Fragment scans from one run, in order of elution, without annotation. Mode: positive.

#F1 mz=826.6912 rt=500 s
{"data": {"815.700": 100, "808.694": 4, "778.610": 23, "767.587": 6, "654.620": 9, "646.651": 4, "621.601": 3, "436.346": 5, "184.073": 33}}

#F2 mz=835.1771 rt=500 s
{"data": {"835.176": 100, "832.581": 3, "805.639": 5, "794.562": 1, "633.643": 2, "632.636": 3, "614.621": 2, "392.389": 1, "184.073": 2}}

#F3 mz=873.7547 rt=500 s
{"data": {"873.758": 21, "815.701": 100, "786.600": 10, "184.073": 17}}

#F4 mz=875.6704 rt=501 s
{"data": {"875.670": 100, "845.661": 7, "844.672": 2, "837.681": 9, "817.701": 39, "816.697": 4, "816.591": 5, "816.123": 3, "788.612": 14, "778.617": 5, "713.686": 3, "654.614": 2, "576.508": 2, "184.074": 8}}

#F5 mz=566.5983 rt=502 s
{"data": {"566.591": 100, "549.568": 23, "549.519": 2, "549.350": 2, "536.330": 3, "531.535": 5, "531.505": 2, "489.337": 3, "476.819": 5, "476.314": 19, "327.182": 3, "272.300": 3, "88.113": 3, "59.062": 18}}

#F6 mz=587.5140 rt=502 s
{"data": {"587.514": 100, "570.462": 1, "570.435": 6, "570.352": 2, "552.511": 4, "552.486": 3, "416.270": 2, "413.266": 1, "397.383": 1, "265.279": 3, "181.084": 1, "165.090": 1, "88.110": 1, "59.063": 30}}

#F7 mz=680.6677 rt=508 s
{"data": {"680.664": 100, "663.573": 2, "663.451": 53, "662.646": 3, "662.553": 2, "607.409": 3, "607.388": 8, "604.617": 2, "551.332": 11, "495.262": 7, "383.315": 2, "369.354": 2, "59.062": 9}}

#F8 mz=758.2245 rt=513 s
{"data": {"758.223": 100, "741.198": 1, "503.110": 17, "429.091": 12, "415.038": 7, "355.070": 7, "341.019": 10, "326.966": 2, "295.104": 1, "281.052": 21, "267.000": 1, "221.084": 5, "207.032": 2, "147.065": 2}}

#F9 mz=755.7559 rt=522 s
{"data": {"755.764": 100, "738.622": 5, "695.577": 6, "668.654": 16, "642.633": 5, "611.885": 4, "580.544": 3, "552.501": 3, "482.394": 8, "481.399": 4, "454.367": 5, "451.516": 4, "297.296": 3, "88.112": 16}}

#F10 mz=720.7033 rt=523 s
{"data": {"720.696": 34, "703.569": 15, "579.537": 27, "369.352": 100, "335.223": 14, "317.209": 12}}

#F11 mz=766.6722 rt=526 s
{"data": {"766.673": 100, "706.507": 1, "684.638": 1, "577.526": 1, "102.128": 1, "88.113": 17}}

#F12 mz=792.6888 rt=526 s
{"data": {"792.682": 100, "385.273": 5, "310.312": 6, "184.073": 3, "88.113": 47}}

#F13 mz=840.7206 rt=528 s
{"data": {"822.716": 100, "793.558": 8, "782.565": 8, "781.610": 8, "780.639": 13, "775.552": 9, "763.508": 20, "699.659": 20, "678.672": 8, "660.663": 46, "642.658": 18, "450.363": 15, "264.269": 21, "184.073": 11}}

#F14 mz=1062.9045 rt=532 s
{"data": {"1062.905": 51, "672.627": 100, "413.267": 12}}

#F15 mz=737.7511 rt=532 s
{"data": {"737.750": 100, "650.646": 17, "632.635": 39, "614.625": 3, "264.269": 7, "88.114": 55}}

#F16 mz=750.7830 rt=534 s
{"data": {"651.648": 34, "650.646": 5, "633.638": 100, "632.635": 17, "615.629": 8, "265.272": 9, "264.269": 13, "88.113": 8}}

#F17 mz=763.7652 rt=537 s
{"data": {"763.766": 100, "676.660": 6, "664.657": 6, "658.642": 15, "646.648": 33, "628.632": 2, "616.177": 18, "264.268": 5, "185.075": 8, "184.073": 46, "88.113": 19, "59.062": 2}}

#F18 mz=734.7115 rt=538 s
{"data": {"734.709": 100, "601.514": 4, "593.591": 3, "573.487": 8, "545.462": 5, "517.427": 4, "489.395": 6, "463.379": 10, "439.376": 7, "437.364": 12, "435.346": 6, "184.072": 61, "88.113": 22, "59.063": 6}}

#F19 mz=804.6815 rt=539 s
{"data": {"804.683": 100, "745.482": 5, "621.485": 5, "414.270": 56, "413.266": 56, "184.073": 13}}

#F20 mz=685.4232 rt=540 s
{"data": {"685.418": 100, "667.598": 1, "496.456": 1, "468.411": 12, "467.408": 5, "440.383": 7, "439.379": 5, "430.085": 1, "429.087": 1, "412.352": 3, "411.356": 1, "370.354": 1, "369.351": 2, "317.206": 1}}

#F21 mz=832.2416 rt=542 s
{"data": {"832.241": 100, "815.218": 1, "773.508": 1, "649.518": 1, "577.126": 2, "503.108": 4, "429.088": 4, "415.036": 3, "355.070": 23, "341.018": 3, "281.051": 7, "266.999": 1, "221.084": 3, "207.031": 1}}

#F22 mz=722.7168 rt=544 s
{"data": {"722.715": 100, "705.489": 1, "704.686": 1, "664.660": 1, "646.652": 3, "607.562": 1, "561.496": 1, "463.377": 1, "449.363": 1, "425.364": 1, "370.362": 1, "369.353": 1, "264.270": 1, "59.063": 11}}

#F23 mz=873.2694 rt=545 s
{"data": {"873.267": 100, "855.701": 1, "814.500": 1, "813.467": 1, "793.617": 1, "791.722": 1, "786.595": 6, "185.074": 1, "184.073": 28, "124.999": 1, "59.062": 6}}

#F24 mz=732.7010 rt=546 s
{"data": {"732.700": 100, "715.638": 1, "715.591": 2, "697.579": 1, "547.335": 6, "411.374": 1, "383.332": 4, "371.358": 4, "370.359": 5, "369.355": 3, "367.339": 1, "184.073": 5, "177.111": 1, "88.113": 13}}

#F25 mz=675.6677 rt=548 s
{"data": {"675.667": 11, "658.641": 3, "640.629": 100, "360.353": 30}}

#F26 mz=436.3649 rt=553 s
{"data": {"419.323": 4, "401.348": 3, "391.284": 100, "279.177": 3, "279.158": 12, "261.147": 12, "167.034": 26, "149.023": 80, "113.133": 4, "102.130": 3, "88.112": 8, "71.088": 6}}

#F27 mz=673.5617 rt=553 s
{"data": {"638.615": 100, "371.360": 10, "370.355": 17, "369.352": 7, "358.339": 13}}

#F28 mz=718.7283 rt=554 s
{"data": {"641.636": 69, "640.631": 79, "547.338": 9, "369.350": 14, "360.354": 29, "225.149": 8, "184.072": 46, "88.113": 8, "60.083": 35, "60.066": 14, "59.062": 100}}

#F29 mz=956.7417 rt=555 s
{"data": {"956.740": 100, "939.708": 12, "921.686": 2, "896.578": 2, "671.502": 3, "669.491": 3, "649.519": 5, "647.504": 12, "645.490": 26, "637.482": 4, "635.475": 3, "623.502": 2, "621.488": 3, "611.470": 4}}

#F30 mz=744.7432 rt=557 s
{"data": {"744.738": 100, "726.640": 10, "709.588": 6, "709.505": 13, "684.694": 8, "684.670": 8, "659.580": 12, "629.547": 6, "603.530": 15, "399.372": 11, "369.353": 10, "354.415": 7, "184.071": 31, "88.114": 30}}

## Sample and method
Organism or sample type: Rattus norvegicus
Sex: Male
Time: 4 week of age
Treatment: untrained control
Strain: high capacity runner (HCR)
Material: plasma
Method: RP LC-QTOF
Dataset: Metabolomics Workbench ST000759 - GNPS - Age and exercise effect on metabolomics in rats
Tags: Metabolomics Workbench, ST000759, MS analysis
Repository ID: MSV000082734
